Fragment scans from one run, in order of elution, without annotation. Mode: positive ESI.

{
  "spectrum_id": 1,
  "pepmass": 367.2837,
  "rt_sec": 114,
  "msms": {"69.0733": 2, "81.0740": 1, "88.0781": 1, "88.1124": 31, "89.0779": 1, "89.1172": 11, "109.1011": 1, "121.0980": 1, "135.1129": 3, "307.1866": 1, "322.3139": 3, "335.3078": 1, "350.2289": 1, "367.2834": 100}
}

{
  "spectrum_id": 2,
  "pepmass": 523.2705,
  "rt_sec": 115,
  "msms": {"59.0628": 22, "104.1066": 21, "105.1105": 5, "125.0010": 4, "184.0730": 100, "185.0760": 27, "340.2947": 6, "446.2729": 4, "505.3478": 52, "523.2654": 88}
}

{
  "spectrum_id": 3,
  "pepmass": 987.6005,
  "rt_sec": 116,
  "msms": {"339.2867": 4, "367.2834": 13, "441.1759": 2, "462.2955": 4, "480.3055": 34, "508.3024": 17, "987.6038": 100}
}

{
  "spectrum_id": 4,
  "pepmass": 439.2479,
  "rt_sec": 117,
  "msms": {"119.0839": 3, "133.0617": 5, "135.0815": 10, "159.1200": 4, "207.1011": 7, "263.1239": 9, "267.2874": 15, "285.2976": 8, "319.1950": 22, "379.1414": 4, "379.2149": 4, "379.2481": 5, "421.2884": 10, "439.2462": 100}
}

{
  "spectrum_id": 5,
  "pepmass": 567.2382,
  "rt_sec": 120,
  "msms": {"59.0623": 10, "120.0907": 1, "236.1502": 1, "326.1295": 1, "367.2863": 1, "462.2982": 1, "466.1871": 1, "480.3036": 2, "480.3325": 2, "509.3008": 1, "510.3457": 1, "526.2393": 2, "550.2819": 1, "567.2374": 100}
}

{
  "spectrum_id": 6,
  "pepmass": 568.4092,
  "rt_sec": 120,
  "msms": {"104.1074": 2, "184.0719": 10, "492.3452": 5, "510.3544": 100, "568.4075": 16}
}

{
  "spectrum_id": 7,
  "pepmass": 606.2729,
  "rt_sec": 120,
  "msms": {"321.2091": 5, "440.2218": 4, "444.2164": 8, "457.2004": 25, "473.2581": 7, "503.2057": 16, "518.2538": 32, "524.2686": 8, "532.3234": 6, "532.3447": 5, "546.2482": 100, "548.3094": 12, "548.3752": 8, "606.2700": 65}
}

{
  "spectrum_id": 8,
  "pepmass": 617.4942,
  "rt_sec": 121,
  "msms": {"101.1049": 2, "104.1052": 2, "133.0852": 2, "416.2470": 2, "416.2650": 3, "417.2549": 3, "418.2494": 3, "418.2779": 2, "452.2440": 3, "473.2649": 16, "532.3317": 40, "582.3482": 3, "600.4675": 4, "617.4944": 100}
}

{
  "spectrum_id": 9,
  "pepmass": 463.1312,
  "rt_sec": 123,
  "msms": {"149.0465": 8, "207.0316": 34, "223.0617": 57, "225.0403": 9, "265.0219": 10, "266.9977": 25, "281.0506": 100, "297.0828": 48, "341.0158": 9, "355.0704": 38, "371.0958": 26, "371.1143": 8, "445.1161": 11, "463.1246": 15}
}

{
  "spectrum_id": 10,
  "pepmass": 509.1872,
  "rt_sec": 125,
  "msms": {"147.1155": 2, "159.0806": 2, "223.0526": 12, "321.0304": 2, "367.2822": 10, "368.2876": 43, "379.0976": 4, "380.0896": 3, "380.1110": 2, "397.0589": 6, "436.1644": 5, "453.1214": 29, "492.2230": 11, "509.1849": 100}
}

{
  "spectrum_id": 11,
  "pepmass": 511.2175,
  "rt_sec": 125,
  "msms": {"86.0966": 3, "104.1070": 24, "105.1102": 6, "124.9991": 5, "166.0624": 2, "184.0722": 100, "185.0754": 30, "258.1088": 3, "327.2920": 2, "328.2915": 6, "434.2719": 3, "455.1351": 10, "492.3447": 5, "493.3477": 58}
}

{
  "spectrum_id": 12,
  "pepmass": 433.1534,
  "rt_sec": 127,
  "msms": {"119.0849": 1, "147.0191": 3, "147.1148": 3, "159.0805": 1, "215.1423": 2, "223.0509": 4, "244.9946": 5, "271.2054": 2, "279.1128": 4, "321.0295": 12, "335.1744": 5, "377.0902": 31, "416.2214": 2, "433.1533": 100}
}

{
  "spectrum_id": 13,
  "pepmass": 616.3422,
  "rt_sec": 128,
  "msms": {"86.0722": 14, "86.0950": 4, "86.1034": 3, "89.0612": 1, "465.1965": 3, "475.2750": 3, "533.3549": 1, "534.3456": 2, "534.3593": 1, "556.2737": 3, "557.1586": 3, "616.3464": 100}
}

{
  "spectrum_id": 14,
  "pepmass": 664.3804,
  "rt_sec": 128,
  "msms": {"105.0690": 3, "219.1746": 2, "259.1651": 3, "265.1055": 3, "295.1165": 4, "407.2414": 3, "517.2173": 5, "517.2370": 4, "527.2962": 7, "535.2327": 14, "549.4875": 3, "647.2309": 4, "647.3550": 100, "664.3804": 94}
}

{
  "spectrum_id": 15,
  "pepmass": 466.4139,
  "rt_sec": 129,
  "msms": {"239.1495": 18, "292.2977": 32, "293.3040": 22, "294.3070": 54, "310.3083": 18, "311.3118": 12, "312.3177": 41, "391.2795": 5, "392.2795": 8, "423.2861": 15, "446.3148": 6, "448.3088": 78, "449.1496": 6, "466.4111": 100}
}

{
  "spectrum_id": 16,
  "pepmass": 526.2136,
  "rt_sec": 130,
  "msms": {"89.0598": 2, "133.0856": 5, "177.1128": 3, "223.0502": 8, "321.0281": 2, "327.1994": 13, "335.1792": 2, "397.0566": 5, "453.1188": 25, "509.1842": 100, "509.4036": 13, "526.2125": 14}
}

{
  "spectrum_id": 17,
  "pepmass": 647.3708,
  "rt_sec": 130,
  "msms": {"105.0708": 2, "116.1438": 3, "117.1009": 9, "471.0966": 2, "517.2198": 6, "531.1231": 10, "531.1542": 2, "531.2731": 2, "532.1316": 3, "535.2368": 6, "573.2936": 2, "587.1813": 25, "587.2452": 3, "647.3618": 100}
}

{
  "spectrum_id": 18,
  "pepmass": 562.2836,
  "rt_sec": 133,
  "msms": {"161.9600": 2, "263.1384": 3, "377.0885": 3, "441.2048": 68, "459.2182": 5, "501.1585": 7, "501.1774": 2, "502.2590": 100, "503.2653": 4, "524.2333": 3, "531.2701": 4, "562.2811": 35}
}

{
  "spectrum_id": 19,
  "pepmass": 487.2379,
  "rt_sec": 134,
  "msms": {"149.0355": 2, "151.0520": 5, "176.9917": 6, "217.0975": 17, "235.1083": 39, "281.0714": 27, "425.2439": 4, "426.2492": 10, "443.2506": 14, "444.2560": 100, "469.2965": 3, "487.2387": 78}
}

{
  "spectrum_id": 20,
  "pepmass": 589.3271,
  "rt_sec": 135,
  "msms": {"59.0627": 25, "119.0850": 1, "531.2759": 2, "587.4485": 2, "589.3260": 100}
}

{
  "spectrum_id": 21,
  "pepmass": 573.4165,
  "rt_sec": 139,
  "msms": {"217.0563": 1, "256.9648": 1, "261.0396": 2, "295.2009": 1, "317.1839": 1, "453.1823": 14, "471.1732": 1, "513.1296": 2, "513.2422": 1, "531.2427": 1, "571.5977": 1, "573.4120": 100}
}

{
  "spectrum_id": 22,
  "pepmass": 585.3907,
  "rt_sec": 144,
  "msms": {"89.0605": 15, "133.0855": 32, "134.0888": 8, "177.1119": 18, "178.1152": 6, "221.1386": 5, "283.1734": 4, "327.2017": 4, "328.2054": 3, "371.2274": 97, "372.2315": 100, "568.4529": 27, "583.6143": 4, "585.3873": 20}
}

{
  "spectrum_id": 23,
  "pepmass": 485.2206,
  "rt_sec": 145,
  "msms": {"159.0766": 3, "215.1463": 3, "223.0476": 5, "223.0586": 6, "241.0632": 3, "271.2031": 4, "279.1154": 12, "305.2286": 6, "324.3179": 4, "324.3329": 3, "335.1719": 3, "427.3930": 3, "429.1554": 31, "485.2210": 100}
}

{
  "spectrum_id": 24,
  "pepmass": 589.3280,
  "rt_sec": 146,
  "msms": {"59.0624": 10, "311.2551": 2, "459.2975": 1, "531.2694": 1, "587.4539": 1, "589.3259": 100}
}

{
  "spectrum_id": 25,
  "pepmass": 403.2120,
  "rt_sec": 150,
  "msms": {"59.0613": 3, "59.0668": 4, "132.1045": 4, "150.1158": 2, "321.2091": 23, "336.2918": 3, "343.1883": 4, "343.2103": 10, "343.3138": 3, "350.3225": 6, "359.3633": 7, "362.2480": 4, "385.3320": 4, "403.2144": 100}
}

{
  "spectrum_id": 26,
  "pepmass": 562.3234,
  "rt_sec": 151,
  "msms": {"59.0648": 1, "104.1085": 2, "119.0855": 1, "263.1302": 1, "277.1428": 1, "433.1432": 1, "441.2096": 1, "502.2576": 2, "503.2550": 12, "531.2714": 2, "545.2900": 12, "562.3247": 100}
}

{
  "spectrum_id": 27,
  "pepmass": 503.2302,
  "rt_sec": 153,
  "msms": {"88.1122": 3, "119.0826": 2, "147.0186": 10, "175.0171": 3, "301.1396": 3, "321.0282": 35, "338.9758": 3, "377.0916": 75, "383.2401": 7, "433.1504": 28, "443.1825": 3, "443.2983": 4, "447.1654": 4, "503.2315": 100}
}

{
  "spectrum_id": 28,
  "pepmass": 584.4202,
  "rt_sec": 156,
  "msms": {"163.1111": 2, "203.1404": 2, "219.1738": 100, "220.1773": 82}
}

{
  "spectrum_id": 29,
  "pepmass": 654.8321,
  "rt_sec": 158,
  "msms": {"337.0236": 6, "393.0860": 6, "469.1182": 4, "525.1812": 20, "526.1826": 3, "581.2420": 64, "582.2465": 15, "637.3043": 100, "638.3105": 54}
}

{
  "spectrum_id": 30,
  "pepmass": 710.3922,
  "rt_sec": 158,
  "msms": {"74.0976": 7, "525.1877": 2, "525.4160": 4, "581.2426": 16, "637.3032": 53, "638.2994": 1, "708.1636": 1, "710.3899": 100}
}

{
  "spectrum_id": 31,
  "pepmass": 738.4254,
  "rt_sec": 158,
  "msms": {"101.1074": 1, "102.0912": 2, "102.1283": 18, "393.0843": 1, "525.1758": 2, "581.2405": 10, "637.3042": 25, "659.2897": 1, "738.4221": 100}
}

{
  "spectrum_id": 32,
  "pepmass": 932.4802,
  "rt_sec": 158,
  "msms": {"581.2397": 10, "637.3044": 100, "654.3318": 44, "932.4830": 10}
}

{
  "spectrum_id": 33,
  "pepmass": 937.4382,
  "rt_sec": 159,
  "msms": {"301.1408": 36, "659.2874": 89, "937.4412": 100}
}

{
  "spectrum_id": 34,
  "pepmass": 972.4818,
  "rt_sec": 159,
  "msms": {"581.2432": 13, "637.3057": 100, "638.3107": 9, "654.3328": 40, "655.3368": 4, "972.4818": 37}
}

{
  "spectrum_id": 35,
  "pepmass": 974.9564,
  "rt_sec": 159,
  "msms": {"581.2432": 10, "637.3043": 95, "638.3096": 12, "639.3112": 5, "640.3143": 3, "654.3305": 26, "655.3401": 3, "659.2867": 68, "660.2877": 5, "966.4442": 4, "974.9598": 100}
}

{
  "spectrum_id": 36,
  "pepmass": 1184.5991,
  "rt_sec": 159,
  "msms": {"119.0855": 2, "397.2004": 5, "411.1765": 3, "531.2745": 100, "548.3014": 15, "637.3080": 5, "654.3344": 2, "1184.6003": 57}
}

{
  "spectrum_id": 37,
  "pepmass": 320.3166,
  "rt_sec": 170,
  "msms": {"63.0480": 2, "71.0856": 2, "89.0612": 30, "107.0699": 100, "191.0114": 2, "200.0582": 3, "200.9684": 2, "303.1543": 2, "303.2885": 86, "320.3156": 47}
}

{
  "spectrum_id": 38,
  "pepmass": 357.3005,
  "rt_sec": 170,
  "msms": {"95.0865": 8, "121.0991": 9, "121.1059": 14, "135.1199": 11, "149.1312": 9, "247.2466": 23, "265.2494": 75, "283.2733": 13, "296.1915": 7, "316.0280": 7, "339.2874": 100, "340.2474": 10, "340.3324": 27, "341.0989": 24}
}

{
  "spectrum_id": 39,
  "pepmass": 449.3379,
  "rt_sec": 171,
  "msms": {"59.0625": 29, "165.0888": 1, "171.1450": 2, "219.1724": 2, "389.0446": 2, "417.3267": 2, "449.3390": 100}
}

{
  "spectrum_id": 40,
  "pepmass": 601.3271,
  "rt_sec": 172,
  "msms": {"71.0608": 39, "334.1341": 6, "335.1469": 16, "416.2545": 20, "481.2264": 15, "505.2704": 7, "540.2062": 8, "540.2242": 8, "541.2177": 4, "541.2317": 14, "541.2517": 8, "565.2952": 8, "592.9255": 11, "601.3294": 100}
}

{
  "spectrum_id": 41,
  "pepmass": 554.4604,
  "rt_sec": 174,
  "msms": {"73.0479": 2, "207.0316": 10, "223.0627": 27, "266.9983": 20, "281.0504": 24, "297.0827": 5, "341.0171": 3, "355.0698": 71, "371.1013": 100, "429.0910": 2, "445.1173": 3, "519.1394": 6, "537.1462": 10, "554.4650": 5}
}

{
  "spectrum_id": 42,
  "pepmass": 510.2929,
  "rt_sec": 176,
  "msms": {"89.0613": 1, "104.1061": 6, "124.9983": 1, "167.9798": 4, "184.0719": 8, "283.1731": 3, "449.2405": 32, "467.2504": 1, "467.2715": 1, "492.3520": 3, "493.4072": 4, "508.6685": 1, "508.7729": 1, "510.2922": 100}
}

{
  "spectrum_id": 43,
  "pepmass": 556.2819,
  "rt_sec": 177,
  "msms": {"159.0803": 11, "223.0625": 19, "225.0612": 13, "268.9979": 11, "281.0517": 10, "283.0500": 13, "355.0694": 21, "356.0713": 15, "357.0689": 66, "371.1019": 34, "372.1045": 22, "373.1003": 100, "539.1502": 16, "539.2567": 77}
}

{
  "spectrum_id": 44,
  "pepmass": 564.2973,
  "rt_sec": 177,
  "msms": {"161.9618": 3, "236.0033": 2, "443.2231": 55, "461.2366": 4, "502.6887": 2, "504.2760": 100, "564.3006": 57}
}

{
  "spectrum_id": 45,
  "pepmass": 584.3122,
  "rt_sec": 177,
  "msms": {"131.0812": 2, "159.0803": 17, "175.0130": 3, "219.1700": 4, "220.1745": 3, "231.0813": 4, "301.1353": 2, "372.1102": 2, "373.1029": 10, "483.1887": 9, "483.2039": 2, "526.2609": 5, "539.2549": 63, "584.3174": 100}
}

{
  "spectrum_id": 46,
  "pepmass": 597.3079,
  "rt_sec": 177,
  "msms": {"59.0630": 11, "455.1380": 1, "595.3945": 1, "597.3088": 100}
}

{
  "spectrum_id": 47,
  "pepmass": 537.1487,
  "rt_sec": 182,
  "msms": {"207.0349": 4, "223.0624": 16, "266.9975": 19, "281.0521": 12, "297.0841": 4, "326.9622": 3, "355.0692": 60, "371.0987": 100, "415.0338": 4, "445.1232": 4, "481.1667": 4, "519.1393": 7}
}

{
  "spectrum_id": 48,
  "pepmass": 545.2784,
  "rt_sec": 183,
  "msms": {"165.0309": 3, "183.0410": 12, "229.0018": 28, "379.1076": 10, "435.1695": 100, "545.2770": 48}
}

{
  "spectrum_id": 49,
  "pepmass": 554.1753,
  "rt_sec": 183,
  "msms": {"207.0325": 7, "223.0629": 24, "266.9980": 15, "281.0502": 18, "297.0820": 5, "341.0170": 3, "355.0698": 60, "371.1013": 100, "445.1229": 3, "519.1392": 6, "537.1495": 12, "554.1708": 15}
}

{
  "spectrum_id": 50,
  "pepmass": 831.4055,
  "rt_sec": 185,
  "msms": {"301.1416": 15, "553.2545": 100, "831.4081": 37}
}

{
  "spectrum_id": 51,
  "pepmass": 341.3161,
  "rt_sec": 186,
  "msms": {"59.0626": 56, "85.0640": 12, "152.0609": 11, "165.0692": 7, "221.0082": 4, "229.0390": 14, "239.2293": 5, "280.9483": 6, "296.2976": 20, "301.1388": 35, "301.1574": 7, "323.2301": 37, "323.2892": 5, "341.3141": 100}
}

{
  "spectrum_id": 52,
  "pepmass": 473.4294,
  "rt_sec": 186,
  "msms": {"59.0623": 54, "88.0777": 3, "88.1129": 83, "97.0647": 2, "301.1388": 4, "392.3163": 2, "406.3703": 2, "413.2622": 11, "413.2877": 3, "415.8310": 2, "471.7665": 3, "473.4294": 100}
}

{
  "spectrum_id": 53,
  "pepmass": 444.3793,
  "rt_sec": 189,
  "msms": {"59.0633": 18, "309.2071": 13, "310.2121": 38, "323.2229": 16, "324.2274": 59, "328.2284": 3, "342.2372": 5, "377.3290": 5, "384.2549": 20, "395.3299": 4, "409.3573": 3, "427.3455": 10, "427.3795": 6, "444.3792": 100}
}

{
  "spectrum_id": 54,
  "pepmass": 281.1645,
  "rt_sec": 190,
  "msms": {"121.0299": 4, "122.0323": 4, "123.0292": 2, "149.0232": 54, "150.0263": 85, "151.0280": 100, "205.0838": 3, "206.0897": 6, "207.0902": 18, "281.1643": 28}
}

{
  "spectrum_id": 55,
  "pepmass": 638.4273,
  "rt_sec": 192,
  "msms": {"59.0620": 14, "497.3841": 1, "525.1674": 1, "526.1685": 1, "543.0428": 2, "582.2369": 1, "582.2562": 1, "593.3391": 1, "593.3723": 1, "603.0668": 1, "603.0953": 1, "620.3130": 1, "621.3107": 3, "638.4259": 100}
}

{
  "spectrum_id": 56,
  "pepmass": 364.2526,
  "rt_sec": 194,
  "msms": {"57.0718": 3, "71.0866": 3, "253.2552": 5, "254.2575": 7, "255.2580": 16, "271.2649": 3, "273.2690": 2, "323.2258": 34, "327.2900": 8, "328.2891": 9, "329.2961": 100, "346.3054": 6, "347.3034": 94, "364.2518": 2}
}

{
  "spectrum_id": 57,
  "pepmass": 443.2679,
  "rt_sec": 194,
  "msms": {"309.2102": 57, "323.2252": 100, "341.2393": 5, "383.2492": 27}
}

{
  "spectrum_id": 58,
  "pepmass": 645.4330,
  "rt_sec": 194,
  "msms": {"301.0766": 4, "301.1395": 100, "367.2768": 11, "549.2175": 2, "645.4363": 52}
}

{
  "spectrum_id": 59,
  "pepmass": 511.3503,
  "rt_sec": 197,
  "msms": {"59.0639": 11, "184.0732": 3, "293.1870": 2, "325.2095": 2, "368.2835": 2, "370.3387": 14, "444.2010": 4, "451.3315": 1, "475.4195": 1, "476.2268": 5, "493.3354": 4, "494.2329": 2, "494.4211": 1, "511.3557": 100}
}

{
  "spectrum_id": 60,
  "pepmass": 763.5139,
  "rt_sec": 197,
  "msms": {"184.0717": 52, "309.2144": 70, "383.2777": 22, "401.2777": 23, "419.2364": 18, "419.3525": 18, "475.2911": 20, "578.4678": 41, "578.5200": 52, "635.4874": 55, "635.5163": 28, "653.4938": 46, "703.4152": 24, "727.5380": 100}
}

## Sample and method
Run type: pooled QC
Dataset: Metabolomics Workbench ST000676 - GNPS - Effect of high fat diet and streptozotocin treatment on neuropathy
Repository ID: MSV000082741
